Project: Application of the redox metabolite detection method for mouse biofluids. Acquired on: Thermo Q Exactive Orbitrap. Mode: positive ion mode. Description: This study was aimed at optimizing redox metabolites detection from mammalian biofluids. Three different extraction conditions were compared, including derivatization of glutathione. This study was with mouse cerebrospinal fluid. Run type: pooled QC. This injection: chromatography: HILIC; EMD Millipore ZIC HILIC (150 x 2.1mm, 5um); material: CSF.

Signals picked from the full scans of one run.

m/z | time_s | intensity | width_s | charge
550.217 | 561 | 2.1e4 | 8 | -
173.201 | 562 | 3.9e4 | 123 | -
237.108 | 562 | 3.5e4 | 80 | -
238.180 | 562 | 3.2e4 | 145 | -
273.253 | 562 | 3.1e4 | 23 | -
333.299 | 562 | 3.1e4 | 12 | -
180.985 | 562 | 2.4e4 | 20 | -
293.174 | 562 | 2.3e4 | 15 | -
240.180 | 562 | 2.2e4 | 15 | -
91.054 | 562 | 1.9e4 | 9 | -
144.065 | 564 | 3.3e4 | 57 | -
220.133 | 564 | 2.9e4 | 24 | -
221.138 | 564 | 2.9e4 | 24 | -
234.149 | 564 | 2.8e4 | 38 | -
247.226 | 564 | 2.7e4 | 57 | -
539.163 | 564 | 2.3e4 | 30 | -
203.143 | 564 | 2.3e4 | 27 | -
126.066 | 564 | 1.9e4 | 15 | -
142.086 | 565 | 2.5e4 | 36 | -
149.013 | 565 | 1.8e4 | 15 | -
601.522 | 567 | 2.1e4 | 11 | -
129.066 | 567 | 2.0e4 | 9 | -
211.180 | 567 | 2.0e4 | 11 | -
546.463 | 568 | 3.2e4 | 47 | -
179.128 | 568 | 2.3e4 | 18 | -
168.149 | 568 | 2.1e4 | 23 | -
278.247 | 568 | 2.1e4 | 11 | -
362.211 | 570 | 2.6e4 | 29 | -
198.001 | 570 | 2.2e4 | 20 | -
157.086 | 570 | 1.8e4 | 9 | -
374.903 | 571 | 2.1e4 | 23 | -
157.122 | 571 | 2.1e4 | 38 | -
189.149 | 571 | 2.0e4 | 29 | -
344.228 | 571 | 1.9e4 | 14 | -
137.984 | 573 | 3.2e4 | 38 | -
202.069 | 574 | 3.3e4 | 24 | -
152.118 | 574 | 3.0e4 | 64 | -
144.175 | 574 | 2.9e4 | 34 | -
154.086 | 574 | 2.7e4 | 47 | -
140.082 | 574 | 2.6e4 | 24 | -
177.112 | 574 | 2.4e4 | 27 | -
145.985 | 574 | 2.2e4 | 17 | -
154.098 | 574 | 2.0e4 | 17 | -
203.223 | 576 | 3.5e4 | 38 | -
183.138 | 576 | 3.0e4 | 21 | -
153.102 | 576 | 2.5e4 | 29 | -
181.122 | 576 | 2.4e4 | 42 | -
260.912 | 576 | 2.3e4 | 12 | -
200.201 | 576 | 2.2e4 | 35 | -
658.508 | 576 | 2.1e4 | 20 | -
322.258 | 576 | 2.1e4 | 46 | -
100.039 | 576 | 1.7e4 | 14 | -
74.113 | 577 | 3.2e4 | 182 | -
173.154 | 577 | 2.5e4 | 14 | -
628.550 | 577 | 2.4e4 | 24 | -
191.128 | 577 | 2.2e4 | 24 | -
118.123 | 577 | 1.8e4 | 14 | -
125.038 | 579 | 3.8e4 | 32 | -
535.265 | 579 | 3.0e4 | 43 | -
316.188 | 579 | 3.0e4 | 38 | -
336.105 | 579 | 2.8e4 | 8 | -
150.014 | 579 | 2.8e4 | 12 | -
127.123 | 579 | 2.7e4 | 44 | -
172.141 | 579 | 2.1e4 | 31 | -
164.128 | 580 | 3.9e4 | 72 | -
274.910 | 580 | 3.7e4 | 32 | -
210.181 | 580 | 3.5e4 | 47 | -
139.075 | 580 | 3.0e4 | 51 | -
124.112 | 580 | 2.9e4 | 40 | -
138.103 | 580 | 2.7e4 | 245 | -
224.185 | 580 | 2.6e4 | 36 | -
354.285 | 580 | 2.5e4 | 41 | -
308.885 | 580 | 2.4e4 | 23 | -
139.087 | 580 | 2.4e4 | 29 | -
89.107 | 580 | 2.3e4 | 18 | -
285.200 | 580 | 2.1e4 | 33 | -
400.887 | 580 | 2.1e4 | 20 | -
832.239 | 580 | 2.0e4 | 38 | -
152.082 | 580 | 1.6e4 | 17 | -
203.956 | 582 | 3.2e4 | 33 | -
196.126 | 582 | 2.5e4 | 24 | -
195.974 | 582 | 2.5e4 | 26 | -
432.238 | 582 | 2.3e4 | 29 | -
91.054 | 582 | 2.1e4 | 11 | -
378.357 | 582 | 1.9e4 | 18 | -
126.066 | 582 | 1.7e4 | 14 | -
166.134 | 582 | 1.7e4 | 20 | -
106.050 | 583 | 3.4e4 | 11 | -
322.910 | 583 | 3.3e4 | 20 | -
226.097 | 583 | 2.9e4 | 124 | -
600.467 | 583 | 2.8e4 | 11 | -
159.100 | 583 | 2.4e4 | 14 | -
250.051 | 583 | 2.4e4 | 6 | -
162.099 | 583 | 2.4e4 | 18 | -
154.123 | 583 | 2.4e4 | 20 | -
272.258 | 583 | 1.7e4 | 14 | -
89.071 | 583 | 1.6e4 | 14 | -
244.933 | 585 | 3.1e4 | 36 | -
140.959 | 585 | 2.8e4 | 46 | -
230.175 | 585 | 2.7e4 | 54 | -
